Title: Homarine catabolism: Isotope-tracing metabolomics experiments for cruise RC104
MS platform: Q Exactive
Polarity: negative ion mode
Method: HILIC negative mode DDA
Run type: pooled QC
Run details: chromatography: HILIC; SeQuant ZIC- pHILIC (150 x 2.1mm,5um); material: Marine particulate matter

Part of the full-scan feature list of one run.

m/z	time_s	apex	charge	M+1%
289.891	33	1.4e4	-	-
212.361	33	1.3e4	-	-
156.942	33	1.2e4	-	-
211.062	33	1.2e4	-	-
61.998	35	3.1e4	-	-
95.984	35	2.2e4	-	-
118.917	36	1.6e4	-	-
61.025	37	1.6e4	-	-
61.003	37	1.3e4	-	-
61.009	37	1.3e4	-	-
61.115	38	9.5e4	-	-
212.017	38	4.1e4	-	-
139.974	40	2.7e4	-	-
212.026	40	1.8e4	-	-
61.002	40	1.6e4	-	-
99.924	40	1.3e4	-	-
145.970	40	1.2e4	-	-
61.017	42	6.7e4	-	-
212.132	42	3.5e4	-	-
132.019	42	1.4e4	-	-
355.187	43	1.3e4	-	-
61.017	48	5.6e4	-	-
147.019	49	1.3e4	-	-
107.933	49	1.2e4	-	-
182.930	50	2.0e4	-	-
94.964	50	1.9e4	-	-
246.929	50	1.7e4	-	-
211.786	50	1.3e4	-	-
268.924	51	1.3e4	-	-
84.957	51	1.2e4	-	-
61.115	52	9.1e4	-	-
211.279	52	4.8e4	-	-
61.002	52	1.6e4	-	-
61.017	54	9.1e4	-	-
312.011	54	1.4e4	-	-
310.877	55	2.8e4	-	-
76.987	55	1.6e4	-	-
379.881	55	1.3e4	-	-
175.062	58	1.3e4	-	-
92.024	59	8.2e4	-	-
